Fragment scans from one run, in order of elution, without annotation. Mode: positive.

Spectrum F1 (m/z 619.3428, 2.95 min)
Peak m/z  height
89.055  198
131.068  34
133.084  284
145.083  38
175.097  32
177.110  131
221.139  30
233.075  30
283.179  23
285.947  23
287.947  27
331.953  42
393.967  38
455.985  23
475.990  46
477.987  39
540.005  166
558.014  78
616.331  86
616.841  50
617.365  33
619.341  999

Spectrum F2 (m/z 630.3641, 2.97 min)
Peak m/z  height
87.042  210
89.056  666
101.055  321
133.084  999
167.071  166
177.111  631
184.073  242
283.175  190
421.154  500
431.131  152
481.262  307
493.265  324
525.285  389
569.312  461
570.321  155
613.340  383
625.345  184
627.359  166
627.818  222
628.207  158
628.387  213
630.366  754

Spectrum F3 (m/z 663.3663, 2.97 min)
Peak m/z  height
89.055  36
133.085  49
134.085  12
144.077  12
177.113  26
188.104  11
221.138  14
349.186  15
351.179  29
351.211  17
367.211  16
525.287  13
569.307  11
613.340  17
630.863  12
652.374  115
652.873  49
653.380  17
660.361  75
660.887  101
661.393  49
663.367  999

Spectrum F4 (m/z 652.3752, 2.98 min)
Peak m/z  height
89.055  567
131.067  130
133.084  406
134.088  123
166.088  142
177.109  328
221.142  99
269.149  108
299.168  106
335.149  102
335.187  108
337.106  999
337.198  99
338.112  185
481.256  102
493.262  167
525.286  157
569.309  117
625.347  145
649.301  135
649.339  137
652.372  458

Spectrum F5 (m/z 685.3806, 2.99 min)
Peak m/z  height
87.041  19
89.056  57
133.082  42
177.118  25
261.991  15
269.156  17
305.158  15
367.213  20
369.153  18
416.151  18
497.249  15
527.230  17
569.315  17
674.385  62
674.890  61
682.374  71
682.433  16
682.900  123
683.268  47
683.325  21
683.388  92
685.379  999

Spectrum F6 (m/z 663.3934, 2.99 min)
Peak m/z  height
89.056  815
101.054  184
133.083  999
135.104  140
145.082  225
177.110  794
193.122  147
214.133  140
221.135  157
295.168  159
305.148  149
335.181  382
349.169  154
349.196  277
351.175  595
351.214  815
352.185  149
367.211  152
652.365  220
660.365  238
660.868  196
661.370  186

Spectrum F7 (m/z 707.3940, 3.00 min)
Peak m/z  height
89.054  28
133.082  50
163.073  34
177.109  50
181.050  51
235.098  29
335.196  37
341.206  32
351.216  31
365.133  57
366.130  35
377.181  29
434.122  38
514.117  35
613.341  45
696.385  45
696.915  34
704.383  70
704.879  100
704.918  108
705.422  127
707.392  999

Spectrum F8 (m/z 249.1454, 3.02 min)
Peak m/z  height
81.057  77
97.061  51
119.082  52
136.086  37
137.096  81
152.057  60
163.055  34
191.995  60
196.070  60
215.056  43
217.058  58
229.072  34
231.152  30
232.129  36
237.062  88
247.056  56
247.110  45
249.145  999

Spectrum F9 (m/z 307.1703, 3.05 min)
Peak m/z  height
107.047  110
121.062  119
131.046  315
133.060  82
137.099  82
147.076  229
149.093  79
159.091  72
160.135  82
165.087  93
171.067  75
173.062  100
173.092  135
184.072  89
187.109  280
207.083  72
247.173  75
259.086  128
272.182  98
289.158  128
298.144  89
305.136  999

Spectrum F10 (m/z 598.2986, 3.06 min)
Peak m/z  height
89.055  230
133.083  141
177.108  108
184.071  999
187.100  81
189.128  146
199.078  80
281.153  105
283.083  112
285.059  86
307.172  152
308.167  148
325.199  83
337.110  171
361.176  71
363.175  72
367.171  72
391.191  72
559.290  71
595.333  321
596.344  215
598.300  699

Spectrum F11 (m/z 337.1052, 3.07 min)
Peak m/z  height
105.035  11
121.099  11
125.100  13
137.056  11
145.848  12
159.041  11
169.045  11
171.069  11
191.115  11
205.118  12
241.058  11
250.846  12
251.079  10
253.133  10
257.059  11
279.159  11
291.127  10
296.108  11
301.140  14
335.182  194
335.225  17
337.104  999

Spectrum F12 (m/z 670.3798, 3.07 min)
Peak m/z  height
131.046  91
133.083  393
149.097  136
177.113  190
195.124  87
221.137  213
243.149  117
265.166  86
321.203  101
351.211  101
365.135  94
395.236  86
439.132  82
654.350  80
667.235  110
667.320  107
667.359  112
667.905  147
668.044  112
668.338  89
668.384  162
670.383  999

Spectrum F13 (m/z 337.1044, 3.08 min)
Peak m/z  height
123.112  10
124.116  10
133.106  21
137.094  11
151.069  10
161.088  11
165.097  11
171.094  12
175.072  12
176.069  19
207.156  11
222.071  19
244.122  12
249.136  10
264.126  10
297.101  10
301.171  13
316.106  11
317.104  12
335.144  38
335.182  137
337.105  999

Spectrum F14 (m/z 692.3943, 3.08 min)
Peak m/z  height
89.056  219
125.057  104
131.079  116
133.083  416
145.109  104
155.097  274
165.091  289
173.135  111
177.118  104
209.113  116
219.143  108
335.180  156
338.108  118
349.214  169
351.183  130
351.225  140
377.197  180
379.173  123
397.090  120
690.041  164
690.400  282
692.385  999

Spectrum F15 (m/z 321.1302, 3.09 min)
Peak m/z  height
90.050  30
93.060  33
115.042  30
123.077  56
155.105  40
172.072  28
181.054  31
187.118  36
210.071  34
210.107  28
211.065  32
226.118  43
263.121  39
285.164  29
286.175  34
303.172  32
303.204  33
305.166  29
319.119  93
319.151  101
319.195  46
321.131  999

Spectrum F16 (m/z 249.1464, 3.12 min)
Peak m/z  height
80.054  51
105.068  49
107.047  42
129.053  61
165.055  44
165.126  57
169.069  47
179.999  51
189.089  44
194.047  61
195.091  53
202.083  44
204.086  36
215.019  68
216.121  32
217.049  40
219.991  45
227.113  49
229.037  44
232.077  57
239.114  49
249.146  999

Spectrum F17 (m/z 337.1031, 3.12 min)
Peak m/z  height
95.044  12
130.056  12
133.097  12
155.100  10
166.064  13
186.082  12
189.125  11
206.067  12
215.058  9
215.143  9
239.167  10
253.124  12
263.121  9
285.120  13
290.182  14
302.148  10
304.187  10
321.254  10
335.099  12
335.146  37
335.186  246
337.106  999

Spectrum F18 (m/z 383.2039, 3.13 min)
Peak m/z  height
95.042  86
121.042  112
123.040  771
130.080  91
165.089  171
191.106  122
209.112  86
210.132  101
225.108  127
228.257  101
233.176  101
249.133  127
262.162  88
267.119  86
306.181  112
323.131  101
337.166  96
339.243  93
349.202  93
381.188  547
381.225  682
383.202  999

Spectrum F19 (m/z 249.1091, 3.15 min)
Peak m/z  height
105.069  13
113.097  17
125.101  17
159.040  15
159.078  11
160.071  15
163.114  10
165.126  10
167.064  12
168.078  10
169.090  12
187.061  10
189.084  11
195.113  10
207.131  11
221.103  11
227.101  10
228.074  20
231.141  13
237.084  12
241.126  13
249.109  999

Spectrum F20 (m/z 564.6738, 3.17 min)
Peak m/z  height
89.057  86
102.065  127
117.086  86
124.077  88
133.084  289
144.073  145
151.070  82
177.108  147
249.100  96
283.205  78
307.148  88
337.039  90
337.105  999
337.207  102
338.105  88
365.166  78
387.134  97
409.179  121
466.299  88
467.232  78
505.177  80
562.332  109

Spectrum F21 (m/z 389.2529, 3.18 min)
Peak m/z  height
109.094  47
123.036  68
178.062  57
179.110  35
183.124  37
193.075  42
217.049  35
226.124  37
227.081  33
235.095  46
247.118  38
267.155  33
317.880  45
341.198  36
369.025  37
372.174  38
374.112  36
374.203  42
387.173  60
387.206  74
387.234  39
389.250  999

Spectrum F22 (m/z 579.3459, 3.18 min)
Peak m/z  height
80.050  245
83.048  139
89.056  267
102.065  161
133.084  338
155.095  174
167.090  120
177.109  223
181.045  131
221.137  133
251.083  125
267.159  161
337.099  362
351.215  289
365.202  131
366.136  144
413.112  139
559.321  158
576.321  201
577.219  177
577.335  566
579.352  999

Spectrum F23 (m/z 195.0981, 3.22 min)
Peak m/z  height
101.057  44
135.041  157
135.118  57
137.061  41
153.956  48
159.067  78
159.095  39
163.087  65
165.067  59
176.098  70
177.132  41
195.098  999

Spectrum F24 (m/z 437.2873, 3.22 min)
Peak m/z  height
89.057  39
167.072  28
195.098  44
209.018  27
209.079  34
226.113  35
235.102  31
266.114  29
272.118  29
277.159  28
312.071  27
315.116  27
337.133  27
351.173  47
377.198  27
393.182  27
394.659  27
417.227  27
419.258  55
435.237  660
435.269  384
437.287  999

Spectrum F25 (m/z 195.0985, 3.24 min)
Peak m/z  height
75.040  59
89.026  53
121.099  51
135.040  210
164.038  49
171.035  70
177.056  51
195.098  999

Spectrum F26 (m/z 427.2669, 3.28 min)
Peak m/z  height
99.036  114
105.040  98
133.080  132
149.018  95
149.094  111
153.094  129
215.135  163
270.134  103
275.129  145
317.173  90
351.224  269
374.202  98
377.279  95
383.671  101
395.239  106
407.239  126
409.112  95
411.291  152
413.277  111
425.218  534
425.292  106
427.267  999

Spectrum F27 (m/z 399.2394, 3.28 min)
Peak m/z  height
119.081  59
123.120  114
207.091  76
217.125  93
229.157  76
247.134  67
259.099  85
262.139  59
267.990  90
276.171  64
312.111  74
314.111  64
323.090  64
343.262  66
361.235  62
362.198  90
367.176  69
379.266  61
383.140  76
397.195  184
397.222  301
399.240  999

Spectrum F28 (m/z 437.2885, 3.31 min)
Peak m/z  height
121.062  50
123.040  67
142.120  49
193.087  59
211.132  43
227.149  59
229.076  44
231.124  70
245.136  43
262.132  52
322.164  54
352.186  44
363.216  53
371.244  46
383.190  47
383.223  52
417.230  46
420.194  72
420.282  71
435.235  897
435.271  756
437.285  999

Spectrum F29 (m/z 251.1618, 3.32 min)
Peak m/z  height
101.058  42
124.042  39
151.066  33
155.035  43
157.088  40
160.993  37
167.026  34
167.114  33
171.093  34
183.063  40
185.090  52
191.080  45
192.104  39
194.116  33
198.100  48
212.044  39
229.113  39
233.132  42
234.107  39
237.083  45
241.081  36
251.160  999

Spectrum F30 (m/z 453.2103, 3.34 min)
Peak m/z  height
125.058  32
151.068  34
166.088  27
195.100  39
209.079  53
225.107  27
245.147  27
251.123  32
261.097  32
293.132  31
335.185  304
336.188  55
337.193  35
349.187  31
377.194  30
393.222  141
409.243  29
433.279  50
435.234  29
450.251  92
451.267  999
453.209  558

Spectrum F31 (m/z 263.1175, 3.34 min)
Peak m/z  height
83.047  36
134.996  47
135.082  42
139.035  48
146.109  36
150.136  36
170.085  48
171.068  36
173.086  41
175.110  47
193.084  37
197.132  37
203.111  42
204.105  36
205.117  44
224.103  48
239.069  45
245.156  47
246.136  42
260.108  48
261.108  999
263.121  182

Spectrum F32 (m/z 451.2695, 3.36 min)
Peak m/z  height
113.055  26
167.061  24
183.094  26
225.110  41
251.126  40
265.142  27
293.068  26
293.174  29
309.168  30
335.183  240
336.193  32
338.153  35
375.121  26
377.190  55
378.192  29
393.224  139
414.209  32
415.204  25
432.287  31
449.106  28
449.249  406
451.267  999

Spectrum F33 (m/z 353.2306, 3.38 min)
Peak m/z  height
107.087  10
111.079  9
127.073  13
133.099  12
135.075  13
165.115  10
189.127  17
207.137  11
209.110  10
234.123  18
243.096  13
244.098  9
270.174  11
293.175  26
321.713  9
331.057  14
333.209  21
344.663  9
345.166  12
351.176  23
351.217  146
353.230  999

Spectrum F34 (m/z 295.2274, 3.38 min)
Peak m/z  height
85.058  69
95.083  78
99.076  78
119.073  76
125.093  147
127.108  89
135.076  83
139.109  92
147.116  73
149.130  92
151.111  169
163.111  70
165.125  158
171.099  148
179.141  147
181.124  73
189.110  311
249.227  73
259.224  115
277.216  999
293.167  113
295.229  621

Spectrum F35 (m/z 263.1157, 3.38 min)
Peak m/z  height
261.109  999
263.116  373

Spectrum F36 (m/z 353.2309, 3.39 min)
Peak m/z  height
81.067  16
83.043  8
101.056  7
139.067  9
167.109  10
174.999  8
209.141  10
212.192  8
215.144  9
221.093  8
227.105  8
235.092  9
235.124  8
254.131  10
277.218  10
296.161  8
299.158  8
316.197  10
333.200  12
351.126  9
351.213  106
353.231  999

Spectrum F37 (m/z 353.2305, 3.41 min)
Peak m/z  height
99.075  15
139.071  11
139.096  10
162.078  10
175.110  10
179.072  12
209.113  19
235.167  12
237.086  13
247.085  14
253.105  11
281.193  10
291.209  11
295.085  15
307.199  16
315.199  10
327.176  10
333.207  16
337.173  11
351.169  25
351.214  116
353.230  999

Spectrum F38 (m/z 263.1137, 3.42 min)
Peak m/z  height
261.072  28
261.110  999
263.115  247

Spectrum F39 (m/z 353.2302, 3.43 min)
Peak m/z  height
112.047  38
125.056  46
156.200  38
179.099  78
209.108  99
225.112  62
229.086  37
234.867  49
238.041  38
239.127  47
247.131  67
270.157  46
273.845  38
288.205  41
309.160  38
317.178  47
331.057  45
333.219  45
335.225  62
351.144  46
351.211  521
353.228  999

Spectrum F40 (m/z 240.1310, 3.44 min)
Peak m/z  height
105.030  200
117.088  122
163.074  999
164.077  86

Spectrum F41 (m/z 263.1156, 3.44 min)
Peak m/z  height
261.110  999
263.116  306

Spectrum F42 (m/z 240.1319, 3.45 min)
Peak m/z  height
105.030  212
117.089  106
163.074  999
164.077  83

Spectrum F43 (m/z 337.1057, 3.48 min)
Peak m/z  height
86.058  11
120.942  11
141.112  15
163.075  14
175.125  18
178.126  16
179.134  14
180.103  13
195.065  14
195.083  11
202.108  12
221.153  11
236.099  13
241.157  11
305.174  14
319.195  12
335.109  13
335.153  12
335.182  50
335.221  117
335.398  13
337.105  999

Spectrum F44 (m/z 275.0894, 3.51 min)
Peak m/z  height
85.025  82
139.110  77
143.082  79
145.100  77
148.068  68
149.101  91
162.055  116
165.032  79
180.105  65
188.085  85
205.089  65
208.080  68
215.066  88
221.156  74
223.115  85
244.098  91
257.176  79
259.174  162
262.112  77
263.125  97
266.134  65
275.087  999

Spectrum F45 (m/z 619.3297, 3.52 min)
Peak m/z  height
206.970  16
247.932  21
248.919  18
261.106  16
269.937  16
287.947  34
289.941  34
290.926  16
331.954  30
351.967  17
393.968  39
413.976  52
415.966  25
455.988  39
457.276  47
475.994  55
477.989  98
540.006  237
541.009  27
558.014  54
617.363  28
619.331  999

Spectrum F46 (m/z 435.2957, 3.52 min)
Peak m/z  height
97.098  71
125.093  76
139.107  89
189.112  112
199.169  89
200.042  68
219.211  106
227.129  250
228.129  92
233.075  68
237.219  221
245.139  322
255.234  891
256.236  147
293.137  76
397.221  134
415.232  301
416.238  93
418.278  89
425.651  71
433.225  538
433.257  999

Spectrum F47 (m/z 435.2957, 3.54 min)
Peak m/z  height
85.024  57
121.108  51
149.136  119
159.080  52
219.205  52
227.128  339
233.109  55
237.223  193
246.144  59
249.142  84
255.234  350
256.236  95
277.141  71
279.115  54
295.197  55
307.055  52
377.154  125
377.237  66
415.227  79
419.263  89
433.218  536
433.257  999

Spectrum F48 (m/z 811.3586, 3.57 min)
Peak m/z  height
85.024  82
89.019  121
109.025  120
127.036  115
145.046  207
163.060  109
215.018  167
233.028  721
243.050  999
244.054  127
255.229  88
261.059  188
359.062  642
360.062  114
377.071  459
378.074  93
379.080  77
483.201  78
503.098  201
521.113  276
539.123  281
540.128  110

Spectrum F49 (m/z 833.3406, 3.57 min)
Peak m/z  height
167.112  41
243.050  53
365.090  37
377.074  80
385.697  36
421.176  42
433.226  40
433.262  46
435.236  49
457.280  43
467.255  40
505.241  91
508.945  36
509.231  35
541.320  37
644.603  38
689.346  128
731.999  37
733.257  39
774.380  40
831.424  39
833.342  999

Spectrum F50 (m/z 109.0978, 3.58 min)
Peak m/z  height
77.995  87
81.061  49
87.003  64
97.012  71
109.099  999

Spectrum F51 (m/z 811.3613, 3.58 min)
Peak m/z  height
89.018  155
127.071  146
145.051  117
215.019  326
233.028  459
243.048  999
244.056  137
255.229  396
305.172  106
359.064  468
360.048  112
377.070  407
378.072  214
433.229  110
469.243  166
479.255  108
481.266  115
483.189  126
521.123  122
539.122  292
807.381  185
809.486  162

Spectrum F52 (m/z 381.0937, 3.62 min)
Peak m/z  height
122.101  35
141.106  37
143.102  44
153.124  60
159.113  58
202.059  41
220.147  38
221.049  34
233.076  176
233.111  42
240.163  52
241.107  41
261.165  34
307.158  35
320.257  40
327.267  70
341.173  41
342.206  34
343.263  45
361.274  45
379.210  191
381.091  999

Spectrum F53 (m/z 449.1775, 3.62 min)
Peak m/z  height
125.092  21
133.060  59
189.111  18
193.118  14
203.128  36
209.152  15
227.131  42
241.142  88
245.134  40
263.156  20
281.138  15
283.163  16
333.091  47
351.169  20
351.216  24
411.243  27
429.250  60
430.251  20
431.241  26
447.193  16
447.262  69
449.179  999

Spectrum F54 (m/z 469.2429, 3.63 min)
Peak m/z  height
99.037  104
109.058  58
147.114  74
166.098  101
169.119  89
209.117  71
225.115  63
233.072  94
250.188  66
256.164  63
277.178  80
317.164  67
339.163  86
391.715  63
449.252  61
450.265  64
453.248  66
466.255  78
466.290  86
467.157  64
467.261  241
469.239  999

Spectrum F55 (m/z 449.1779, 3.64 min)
Peak m/z  height
83.080  14
133.063  59
163.072  17
181.119  14
217.175  14
223.134  16
227.130  22
233.079  20
241.141  39
245.142  21
249.145  17
279.115  13
296.140  12
333.097  16
333.170  20
334.100  16
393.075  15
429.254  49
430.246  18
447.240  96
447.272  85
449.178  999

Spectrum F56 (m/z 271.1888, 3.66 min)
Peak m/z  height
81.031  26
93.065  32
95.077  59
109.074  33
127.113  31
135.043  80
142.016  24
151.113  34
160.019  27
172.956  42
178.097  33
178.154  25
181.154  33
193.153  24
195.137  27
199.112  25
201.055  78
252.151  25
252.207  78
253.161  30
255.156  64
271.188  999

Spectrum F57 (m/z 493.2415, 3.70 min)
Peak m/z  height
141.090  54
149.055  64
175.091  80
181.082  56
205.127  65
236.062  54
249.109  158
267.121  94
281.174  59
283.154  75
305.140  78
335.178  65
336.241  54
367.112  56
445.233  70
461.206  84
477.293  59
477.322  61
490.259  100
490.276  123
491.266  284
493.238  999

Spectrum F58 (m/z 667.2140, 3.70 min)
Peak m/z  height
102.065  137
124.080  106
168.105  93
177.111  121
207.108  87
236.113  72
285.134  88
287.177  77
337.105  760
338.105  127
351.221  166
353.064  93
353.101  999
354.098  180
491.310  75
609.263  75
644.955  75
664.339  88
664.378  73
665.345  166
665.380  209
665.416  258

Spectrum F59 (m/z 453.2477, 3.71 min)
Peak m/z  height
99.040  99
125.095  116
149.057  90
153.087  84
167.114  70
183.092  125
236.142  75
245.113  77
247.156  90
249.148  70
251.119  79
257.135  64
267.126  95
275.159  88
299.196  79
321.169  73
351.219  70
433.264  88
439.243  75
450.255  99
451.270  786
453.251  999

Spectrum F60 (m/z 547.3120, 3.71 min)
Peak m/z  height
146.093  317
175.112  377
189.113  366
197.131  393
213.113  704
227.126  382
231.123  426
335.177  344
337.100  999
338.108  404
355.219  475
359.204  377
373.214  295
387.197  551
387.240  524
401.220  382
511.301  382
529.299  639
545.271  289
545.307  508
545.344  999
545.397  339

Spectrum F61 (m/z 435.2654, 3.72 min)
Peak m/z  height
149.057  25
185.131  21
209.145  31
213.113  26
226.123  28
227.128  44
231.139  25
245.136  59
264.151  24
303.694  23
317.168  23
319.185  33
321.207  21
335.178  26
347.228  23
373.189  26
381.264  22
415.246  32
417.213  31
433.216  169
433.260  373
435.271  999

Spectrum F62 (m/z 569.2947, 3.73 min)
Peak m/z  height
123.041  54
137.064  48
165.088  47
177.122  52
205.132  50
210.119  60
251.121  56
279.272  48
285.100  49
353.238  69
369.182  66
382.181  63
395.195  64
409.222  59
462.750  53
533.349  48
566.284  55
566.377  396
567.242  56
567.316  227
567.364  153
569.294  999

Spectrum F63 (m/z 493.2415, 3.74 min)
Peak m/z  height
137.133  33
178.114  33
181.089  31
189.091  32
195.087  31
215.155  33
235.164  36
268.150  46
271.200  37
289.192  56
305.173  34
337.196  40
339.161  32
417.270  37
419.262  37
436.167  39
439.281  50
473.301  42
473.368  39
490.291  58
491.269  208
493.241  999

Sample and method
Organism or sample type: Homo sapiens
Mass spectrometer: maXis
Material: skin
Clinical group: healthy
Dataset: DrugMetabolism
Keywords: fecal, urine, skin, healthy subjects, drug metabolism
